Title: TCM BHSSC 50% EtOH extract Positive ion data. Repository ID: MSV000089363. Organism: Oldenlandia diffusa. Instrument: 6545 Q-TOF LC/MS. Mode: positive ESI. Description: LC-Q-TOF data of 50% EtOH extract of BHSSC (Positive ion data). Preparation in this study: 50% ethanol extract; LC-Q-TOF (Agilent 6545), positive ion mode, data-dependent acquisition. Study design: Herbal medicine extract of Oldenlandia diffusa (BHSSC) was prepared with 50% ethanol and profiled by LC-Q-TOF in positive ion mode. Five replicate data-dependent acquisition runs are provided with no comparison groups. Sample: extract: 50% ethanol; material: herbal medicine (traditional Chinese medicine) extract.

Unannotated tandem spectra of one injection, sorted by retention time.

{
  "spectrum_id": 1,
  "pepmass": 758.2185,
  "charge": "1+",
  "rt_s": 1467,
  "data": [[147.066, 1000], [184.072, 738], [281.050, 597], [341.016, 500], [221.085, 460], [415.032, 170], [234.959, 129], [326.964, 128], [355.068, 36]]
}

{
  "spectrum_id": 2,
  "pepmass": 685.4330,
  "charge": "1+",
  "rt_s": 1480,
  "data": [[685.433, 1000], [341.015, 476], [267.994, 426], [221.084, 411], [185.095, 375], [207.032, 373], [222.078, 367], [266.999, 349], [184.072, 343], [282.055, 274], [111.118, 271], [355.071, 256], [179.104, 254], [447.382, 209], [313.160, 186], [356.077, 81], [194.097, 55]]
}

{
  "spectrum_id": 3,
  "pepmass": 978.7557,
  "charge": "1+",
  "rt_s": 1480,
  "data": [[139.110, 1000], [107.085, 671], [155.105, 574], [165.125, 516], [501.386, 463], [351.251, 436], [138.067, 432], [337.271, 400], [153.126, 394], [239.159, 364], [241.200, 294], [521.383, 278], [167.108, 269], [235.243, 265], [533.385, 263], [222.119, 250], [425.253, 140], [155.143, 85]]
}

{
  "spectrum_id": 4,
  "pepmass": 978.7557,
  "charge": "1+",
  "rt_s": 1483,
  "data": [[277.216, 1000], [109.102, 572], [295.224, 319], [111.118, 282], [149.093, 235], [273.186, 149], [618.366, 81], [893.485, 71], [515.385, 47], [179.150, 42]]
}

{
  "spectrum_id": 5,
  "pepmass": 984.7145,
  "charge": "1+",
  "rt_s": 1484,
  "data": [[984.716, 1000], [335.216, 248], [207.100, 234], [115.074, 219], [686.487, 178], [488.419, 92], [672.505, 41]]
}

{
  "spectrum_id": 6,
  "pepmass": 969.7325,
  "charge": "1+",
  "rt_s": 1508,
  "data": [[969.732, 1000], [165.125, 233], [483.253, 170], [650.380, 169], [565.441, 166], [173.087, 165], [161.134, 162], [319.203, 120], [402.972, 38]]
}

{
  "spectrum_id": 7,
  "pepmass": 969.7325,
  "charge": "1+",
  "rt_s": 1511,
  "data": [[969.731, 1000], [123.117, 314], [291.193, 162], [163.035, 136], [685.479, 95], [313.269, 87], [519.255, 37], [636.507, 28]]
}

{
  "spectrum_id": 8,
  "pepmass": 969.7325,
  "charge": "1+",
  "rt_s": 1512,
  "data": [[969.735, 1000], [635.531, 216], [351.254, 202], [123.116, 156], [109.103, 127], [657.506, 113], [335.215, 87], [636.533, 86], [325.160, 35]]
}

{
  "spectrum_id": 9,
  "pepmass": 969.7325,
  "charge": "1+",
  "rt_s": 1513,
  "data": [[969.730, 1000], [335.217, 309], [650.497, 217], [592.280, 153]]
}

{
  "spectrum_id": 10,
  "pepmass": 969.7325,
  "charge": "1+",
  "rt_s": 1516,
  "data": [[969.733, 1000], [657.502, 213], [644.532, 149], [671.488, 92], [461.170, 53], [281.134, 43], [561.204, 32]]
}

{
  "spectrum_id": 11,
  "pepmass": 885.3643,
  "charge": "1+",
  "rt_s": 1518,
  "data": [[119.084, 1000], [223.110, 370], [251.178, 219], [689.243, 193], [885.371, 177], [322.175, 167], [571.160, 149], [181.027, 143], [135.082, 135], [717.367, 113], [807.315, 67], [649.200, 50], [611.199, 47]]
}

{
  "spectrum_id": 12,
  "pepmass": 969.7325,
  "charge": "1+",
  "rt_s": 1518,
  "data": [[969.729, 1000], [100.084, 374], [326.085, 238], [243.099, 227], [363.178, 164], [127.072, 162], [933.961, 156], [113.098, 131], [109.101, 97], [295.224, 82], [657.506, 68], [184.137, 57], [671.488, 52]]
}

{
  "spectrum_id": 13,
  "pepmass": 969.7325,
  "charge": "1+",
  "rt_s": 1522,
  "data": [[969.727, 1000], [121.100, 456], [951.643, 233], [335.211, 75]]
}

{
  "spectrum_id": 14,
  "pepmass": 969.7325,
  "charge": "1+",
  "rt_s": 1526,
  "data": [[969.734, 1000], [227.141, 171], [297.220, 94], [671.483, 77], [608.501, 49]]
}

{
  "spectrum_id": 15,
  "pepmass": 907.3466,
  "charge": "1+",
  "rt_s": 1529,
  "data": [[907.344, 1000], [261.033, 276], [550.393, 168], [342.011, 113], [127.076, 100], [341.015, 90], [739.445, 30]]
}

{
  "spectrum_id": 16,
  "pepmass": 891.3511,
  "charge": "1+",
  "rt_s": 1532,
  "data": [[891.353, 1000], [141.090, 158], [415.145, 124], [289.104, 111], [299.146, 62], [699.347, 39]]
}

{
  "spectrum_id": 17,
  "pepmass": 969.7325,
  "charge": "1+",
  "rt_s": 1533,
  "data": [[969.732, 1000], [102.128, 519], [116.081, 440], [657.492, 347], [671.470, 80]]
}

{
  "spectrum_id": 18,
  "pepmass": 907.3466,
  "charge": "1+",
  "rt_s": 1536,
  "data": [[907.348, 1000], [356.072, 236], [111.118, 178], [341.021, 168], [839.495, 159], [428.135, 140], [222.083, 90]]
}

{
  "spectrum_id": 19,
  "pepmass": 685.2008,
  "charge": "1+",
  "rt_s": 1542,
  "data": [[341.018, 1000], [266.999, 447], [267.998, 319], [282.056, 313], [342.013, 288], [181.082, 265], [147.066, 223], [393.221, 217], [437.210, 169], [282.277, 159], [184.950, 143], [149.043, 98], [191.000, 96], [193.088, 51]]
}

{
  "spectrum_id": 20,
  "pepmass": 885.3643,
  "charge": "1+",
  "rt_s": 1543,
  "data": [[119.085, 1000], [649.211, 403], [689.239, 333], [176.065, 234], [767.304, 170], [807.323, 151], [571.157, 133], [393.307, 121], [462.356, 112], [784.646, 51]]
}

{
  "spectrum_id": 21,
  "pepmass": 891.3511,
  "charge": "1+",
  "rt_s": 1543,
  "data": [[891.356, 1000], [189.111, 202], [135.114, 106], [183.139, 71], [229.145, 50], [765.454, 35], [162.991, 34]]
}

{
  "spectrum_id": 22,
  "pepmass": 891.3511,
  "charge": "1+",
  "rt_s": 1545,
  "data": [[891.351, 1000], [415.138, 104], [354.332, 81], [271.110, 56], [503.233, 55], [593.214, 49]]
}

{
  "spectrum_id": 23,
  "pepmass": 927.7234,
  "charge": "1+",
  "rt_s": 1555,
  "data": [[927.723, 1000], [335.217, 314], [267.118, 236], [113.093, 219], [321.239, 203], [679.396, 173], [671.481, 134], [278.245, 86]]
}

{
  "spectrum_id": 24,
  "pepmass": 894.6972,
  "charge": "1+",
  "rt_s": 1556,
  "data": [[894.703, 1000], [858.523, 202], [733.441, 184], [203.050, 172], [701.379, 44]]
}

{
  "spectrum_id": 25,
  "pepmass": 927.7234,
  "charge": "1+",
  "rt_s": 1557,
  "data": [[927.718, 1000], [111.115, 251], [322.238, 193], [671.480, 117], [356.066, 108]]
}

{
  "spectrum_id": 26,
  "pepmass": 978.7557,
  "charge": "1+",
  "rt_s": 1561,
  "data": [[351.249, 1000], [133.101, 871], [135.115, 652], [295.224, 493], [171.100, 491], [507.357, 434], [163.110, 433], [139.110, 419], [631.484, 317], [169.121, 315], [105.067, 240], [337.271, 216], [321.077, 197], [249.223, 118], [151.114, 105], [133.132, 49]]
}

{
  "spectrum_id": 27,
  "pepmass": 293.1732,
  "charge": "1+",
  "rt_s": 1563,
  "data": [[149.022, 1000], [122.103, 529], [135.042, 129]]
}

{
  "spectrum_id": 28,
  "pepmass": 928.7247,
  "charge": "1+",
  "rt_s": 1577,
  "data": [[928.732, 1000], [211.094, 334], [191.179, 223], [839.485, 127], [345.203, 90], [672.489, 90], [421.295, 85], [471.350, 54]]
}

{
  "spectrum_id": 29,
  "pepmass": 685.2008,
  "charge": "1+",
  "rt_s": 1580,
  "data": [[221.081, 1000], [147.065, 737], [356.072, 677], [148.063, 516], [282.051, 467], [281.053, 460], [343.019, 429], [300.293, 402], [103.014, 391], [273.220, 375], [208.031, 358], [489.054, 353], [207.031, 298], [411.308, 292], [342.020, 261], [173.083, 210], [341.014, 180], [381.191, 166]]
}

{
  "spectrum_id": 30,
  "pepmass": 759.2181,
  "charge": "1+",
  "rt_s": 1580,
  "data": [[281.051, 1000], [222.088, 923], [355.068, 754], [221.084, 594], [109.101, 457], [351.147, 427], [147.065, 426], [341.008, 395], [548.479, 338], [205.081, 329], [111.080, 293], [429.173, 285], [342.018, 285], [137.058, 207], [282.051, 125], [416.042, 123], [148.063, 118], [647.333, 110]]
}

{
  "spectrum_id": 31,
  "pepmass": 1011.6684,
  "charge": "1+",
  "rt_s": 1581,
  "data": [[1011.671, 1000], [277.218, 323], [347.217, 236], [295.224, 185], [119.084, 156], [191.103, 123], [261.183, 111], [161.132, 94], [185.147, 52]]
}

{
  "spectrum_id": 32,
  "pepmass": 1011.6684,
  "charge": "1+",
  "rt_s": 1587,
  "data": [[1011.670, 1000], [139.110, 483], [169.122, 83], [185.116, 73], [554.373, 71], [496.971, 49], [551.519, 37]]
}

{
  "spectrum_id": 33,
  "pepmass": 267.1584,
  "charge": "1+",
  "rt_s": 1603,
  "data": [[117.067, 1000], [181.100, 762], [105.072, 468], [168.095, 198], [109.066, 194], [149.058, 188], [105.952, 51]]
}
